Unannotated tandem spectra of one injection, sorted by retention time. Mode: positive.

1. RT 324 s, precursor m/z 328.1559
    m/z (Th) Relative (%)
    208.1040           28
    209.1123           17
    238.1147          100
    239.1201           18
    245.1221           29
    259.1213           30
    268.1243           96
    269.1302           15
    275.1331           19
    298.1337           75

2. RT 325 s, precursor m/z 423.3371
    m/z (Th) Relative (%)
    114.0960           27
    131.1216           26
    147.1218           25
    157.1025           20
    159.1206           24
    161.1372           21
    257.1934           26
    355.2656          100
    373.2761           59
    405.3158           22

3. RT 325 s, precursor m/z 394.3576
    m/z (Th) Relative (%)
    100.0808           46
    107.0907           24
    119.0904           29
    133.1063           34
    147.1217           59
    159.1206           25
    161.1361           39
    162.1400           28
    355.2641           40
    356.2695          100

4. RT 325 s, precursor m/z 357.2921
    m/z (Th) Relative (%)
    119.0913           46
    133.1059           45
    135.1215           37
    145.1054           55
    147.1206           68
    159.1213           71
    161.1366           39
    199.1526           34
    213.1687           46
    355.2659          100

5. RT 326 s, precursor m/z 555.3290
    m/z (Th) Relative (%)
     85.0341           86
    122.0319           32
    130.0911           60
    144.1061           49
    164.0416           25
    183.0694           25
    189.1678           30
    203.1836           30
    274.1140           32
    333.2080          100

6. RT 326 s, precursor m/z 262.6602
    m/z (Th) Relative (%)
    105.0752           25
    145.1045           23
    149.0999           63
    170.0830           36
    176.0820           26
    190.0977           22
    203.0650           25
    215.1241           33
    224.1280          100
    233.1341           42

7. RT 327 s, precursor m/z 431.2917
    m/z (Th) Relative (%)
    133.1066           15
    147.1200           20
    159.1215           21
    355.2654          100
    356.2666           34
    357.2722           15
    373.2762           21
    411.2232           32
    413.3049           21
    429.2331           59

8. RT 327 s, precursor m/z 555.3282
    m/z (Th) Relative (%)
     85.0341          100
    119.0901           26
    122.0317           31
    130.0907           57
    144.1065           50
    164.0415           25
    189.1674           33
    203.1833           24
    274.1141           26
    333.2087           76

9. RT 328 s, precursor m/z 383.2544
    m/z (Th) Relative (%)
    149.1007           25
    159.1206           26
    163.0797           25
    173.1349           25
    346.2756           79
    350.3073          100
    363.3024           70
    365.3214           30
    367.3351           47
    381.3140           30

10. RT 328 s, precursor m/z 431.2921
    m/z (Th) Relative (%)
    107.0897           28
    147.1209           27
    159.1204           37
    161.1356           33
    355.2673          100
    356.2710           36
    395.2946           33
    411.2201           38
    413.3087           64
    429.2346           40

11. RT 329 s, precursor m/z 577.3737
    m/z (Th) Relative (%)
    289.1959           10
    317.1905            7
    505.3360          100
    506.3396           30
    507.3446            5

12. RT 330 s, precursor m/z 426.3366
    m/z (Th) Relative (%)
    107.0907           15
    145.1064           18
    147.1226           23
    157.1067           20
    159.1215           26
    175.1159           14
    245.1541           14
    355.2660          100
    356.2699           24
    373.2757           25

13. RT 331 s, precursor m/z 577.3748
    m/z (Th) Relative (%)
    505.3368          100
    506.3401           29
    507.3441            4

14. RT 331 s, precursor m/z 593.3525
    m/z (Th) Relative (%)
    124.0806            6
    180.1061          100
    181.1093           12
    303.1736           67
    304.1764           12
    343.1682           16
    344.1742           11
    468.2514           14
    469.2543            4

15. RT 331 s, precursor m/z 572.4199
    m/z (Th) Relative (%)
    103.0798           12
    117.0952            7
    131.0748          100
    132.0784            8
    175.1381            5
    189.1166            8
    505.3370           51

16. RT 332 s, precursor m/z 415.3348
    m/z (Th) Relative (%)
     85.0341           21
    107.0911           20
    133.1059           23
    145.1058           34
    147.1211           23
    159.1215           38
    173.1370           24
    213.1682           37
    397.3136          100
    398.3144           27

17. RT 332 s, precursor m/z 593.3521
    m/z (Th) Relative (%)
    124.0802            7
    180.1058          100
    181.1093           11
    303.1733           55
    304.1763           10
    343.1675           16
    344.1739           10
    468.2509           10

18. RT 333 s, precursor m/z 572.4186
    m/z (Th) Relative (%)
    103.0807           20
    117.0958            9
    131.0749          100
    132.0783            7
    175.1359            4
    189.1162            7
    247.1594            4
    505.3363           53

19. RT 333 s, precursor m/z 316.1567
    m/z (Th) Relative (%)
    120.0861            7
    138.0954            8
    180.1066          100
    196.0675           11
    204.0378           10
    222.0484           12
    224.0608            6
    240.0566           39
    242.0727           12
    258.0668           18

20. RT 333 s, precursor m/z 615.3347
    m/z (Th) Relative (%)
    131.0746           10
    180.1065            7
    202.0870           53
    281.1326            7
    313.1552          100
    314.1580           19
    315.1693           16
    325.1552           58
    326.1581           12
    490.2303            7

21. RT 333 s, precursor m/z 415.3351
    m/z (Th) Relative (%)
    133.1056           26
    145.1070           26
    147.1214           30
    159.1213           42
    161.1354           24
    199.1525           22
    213.1682           34
    227.1833           27
    397.3111          100
    398.3157           33

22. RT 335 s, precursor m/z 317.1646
    m/z (Th) Relative (%)
    124.0799            9
    180.1053          100
    181.1082           16
    196.0679            7
    204.0376            7
    222.0478           18
    224.0613           12
    240.0586           37
    242.0719           14
    258.0673           18

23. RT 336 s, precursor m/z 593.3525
    m/z (Th) Relative (%)
    124.0802            7
    180.1059          100
    181.1091           11
    303.1733           54
    304.1764           10
    343.1680           12
    344.1743            8
    468.2510            8

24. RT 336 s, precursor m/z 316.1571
    m/z (Th) Relative (%)
    124.0798           13
    138.0966            8
    180.1059          100
    181.1103           12
    196.0683            8
    204.0400            9
    222.0477           21
    240.0576           38
    242.0729            9
    258.0681           16

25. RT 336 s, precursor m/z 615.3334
    m/z (Th) Relative (%)
    146.0618            8
    180.1058           10
    202.0874           51
    203.0912            5
    313.1548          100
    314.1574           18
    315.1694            9
    325.1553           51
    326.1583           11
    490.2311            8

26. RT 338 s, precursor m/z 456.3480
    m/z (Th) Relative (%)
     85.0342           95
    121.1054           39
    135.1218           52
    144.1070           36
    147.1209           30
    149.1004           86
    189.1324           31
    277.2189          100
    379.2521           29
    449.2597           42

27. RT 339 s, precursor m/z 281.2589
    m/z (Th) Relative (%)
     81.0758           35
     83.0917           22
     95.0908           60
     97.1063           20
    109.1060           38
    121.1065           23
    133.1054           34
    177.0161           55
    193.9756           19
    235.0023          100

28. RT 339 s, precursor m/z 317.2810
    m/z (Th) Relative (%)
     81.0756           66
     83.0910           58
     95.0907          100
     97.1068           69
    109.1063           90
    121.1058           55
    133.1055           62
    135.1215           76
    147.1212           70
    149.1375           59

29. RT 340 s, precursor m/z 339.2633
    m/z (Th) Relative (%)
     81.0755            8
    180.1073           26
    181.1093            6
    224.0636           10
    228.0520          100
    229.0534           12
    230.0478            6
    240.0549            6
    242.0770            9
    282.0358           10

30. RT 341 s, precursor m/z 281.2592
    m/z (Th) Relative (%)
     81.0761           12
     95.0908           16
    105.0751           12
    109.1066           15
    123.0484           16
    133.1051           11
    177.0151           32
    193.9778           16
    235.0023          100
    236.0054           16

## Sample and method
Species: Mus musculus
Instrument: impact
Health: healthy
Treatment: uninfected control
Infection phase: post
Time: day 35 post-infection
Material: feces
Method: LC-MS C18 positive ESI, maXis Impact
Extract: 50% methanol
Latitude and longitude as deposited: 32.84 N, 117.26 W
Tags: Chagas, fecal, Trypanosoma cruzi
